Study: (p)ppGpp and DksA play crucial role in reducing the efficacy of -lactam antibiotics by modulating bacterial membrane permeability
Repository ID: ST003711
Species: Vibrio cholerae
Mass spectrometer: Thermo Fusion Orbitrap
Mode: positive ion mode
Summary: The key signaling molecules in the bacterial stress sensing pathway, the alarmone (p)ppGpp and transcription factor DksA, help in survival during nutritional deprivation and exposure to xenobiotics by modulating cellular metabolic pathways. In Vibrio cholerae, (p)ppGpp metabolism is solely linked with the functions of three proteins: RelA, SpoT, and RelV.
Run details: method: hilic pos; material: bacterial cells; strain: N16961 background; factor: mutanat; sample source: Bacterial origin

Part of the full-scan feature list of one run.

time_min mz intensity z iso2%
7.62 858.9940 1.8e5 - -
7.62 780.9842 1.6e5 - -
7.62 728.0019 1.2e5 - -
7.62 769.0035 1.2e5 - -
7.62 940.9975 1.2e5 - -
7.62 576.4786 1.0e5 - -
7.62 687.0008 1.0e5 - -
7.62 821.9863 9.9e4 - -
7.62 617.4798 9.1e4 - -
7.62 535.4771 8.5e4 - -
7.62 267.8297 8.1e4 - -
7.62 270.1750 8.1e4 - -
7.62 658.4818 7.7e4 - -
7.62 699.4832 7.5e4 - -
7.65 284.9725 2.9e6 1 7
7.65 366.9756 1.7e6 1 8
7.65 448.9786 1.2e6 1 -
7.65 202.9694 9.4e5 1 6
7.65 644.9331 3.4e5 - -
7.65 308.9336 3.4e5 - -
7.65 554.9429 2.8e5 - -
7.65 562.9301 2.6e5 - -
7.65 496.9584 2.5e5 - -
7.65 390.9367 2.5e5 - -
7.65 480.9271 2.3e5 - -
7.65 509.9480 2.3e5 - -
7.65 636.9459 2.1e5 - -
7.65 622.9514 2.0e5 - -
7.65 472.9399 1.9e5 - -
7.65 578.9615 1.7e5 - -
7.65 414.9554 1.5e5 - -
7.65 540.9482 1.5e5 - -
7.65 704.9544 1.3e5 - -
7.65 300.9464 1.1e5 - -
7.65 505.9544 1.1e5 - -
7.65 458.9450 1.1e5 - -
7.65 382.9495 1.1e5 - -
7.65 270.9567 1.0e5 - -
7.65 518.9664 9.3e4 - -
7.65 685.9344 9.0e4 - -
7.65 660.9649 8.9e4 - -
7.68 128.9536 2.6e6 - -
7.68 250.9492 6.1e5 - -
7.68 332.9522 3.6e5 - -
7.68 242.9619 2.9e5 - -
7.68 398.9241 2.7e5 - -
7.68 316.9209 2.6e5 - -
7.68 376.9422 1.5e5 - -
7.68 120.9663 1.4e5 - -
7.68 266.9231 1.0e5 - -
7.68 210.9566 1.0e5 - -
7.68 268.9154 7.7e4 - -
7.71 144.9276 4.5e5 - -
7.71 234.9178 2.7e5 - -
7.71 168.9461 1.6e5 - -
7.71 292.8764 8.6e4 - -
7.71 318.9002 8.1e4 - -
7.74 250.8917 9.4e4 - -
8.27 161.1285 7.9e4 - -
8.33 155.9743 1.7e6 1 -
8.33 197.0009 1.4e6 1 13
8.33 173.9850 4.6e5 - -
8.33 196.9508 3.3e5 - -
8.33 215.0114 1.7e5 - -
8.33 584.9330 1.5e5 1 -
8.33 278.9539 1.2e5 - -
8.33 153.9790 1.2e5 - -
8.33 603.9276 1.2e5 - -
8.33 294.9279 1.1e5 - -
8.33 195.0055 9.5e4 - -
8.33 566.9224 7.6e4 - -
8.33 172.9564 7.5e4 - -
8.33 200.9967 7.2e4 - -
8.39 89.1075 9.8e4 - -
8.39 128.9536 8.0e4 - -
8.47 72.0809 1.3e5 1 -
8.50 147.1129 3.2e5 1 -
8.50 130.0863 1.1e5 1 -
8.59 175.1192 9.2e5 1 -
8.59 130.0976 1.5e5 - -
9.21 160.9014 1.1e5 - -
9.21 193.1434 9.9e4 - -
10.54 155.9743 7.9e4 - -
13.09 176.8753 1.0e5 - -
14.24 140.0020 7.6e4 - -
15.69 419.3157 1.0e5 - -
16.07 121.0860 8.6e4 - -
17.84 304.2483 7.4e4 - -
17.93 174.1603 9.4e5 1 -
18.17 464.1431 2.3e5 - -
18.23 139.1118 7.8e4 1 -
18.29 445.1202 9.9e4 - -
18.37 462.1469 1.1e6 1 -
19.41 344.2657 9.3e4 - -
19.53 276.1959 7.7e4 1 -
19.59 570.4577 1.3e5 1 -
19.59 614.4839 9.7e4 1 -
19.59 512.4159 8.5e4 1 -
19.59 468.3897 8.2e4 1 -
19.62 279.1591 2.9e5 1 -
19.62 482.4053 1.5e5 1 -
19.62 526.4316 1.4e5 1 -
19.62 438.3791 1.2e5 1 -
19.62 149.0234 1.2e5 1 -
19.62 317.1151 8.6e4 1 -
19.62 496.4209 7.7e4 1 -
19.62 540.4471 7.3e4 1 -
19.68 297.0583 3.2e5 1 17
19.68 116.0530 1.1e5 - -
19.71 371.3157 1.3e5 1 -
19.71 391.2844 1.2e5 1 -
19.95 680.4803 2.1e5 1 11
19.98 663.4538 8.1e4 1 14
20.01 532.4395 2.7e5 1 6
20.01 553.3689 1.6e5 1 9
20.06 176.8753 1.1e5 - -
20.30 242.2844 1.3e6 1 1
22.13 74.0966 9.9e4 - -
22.87 80.0496 1.1e5 - -
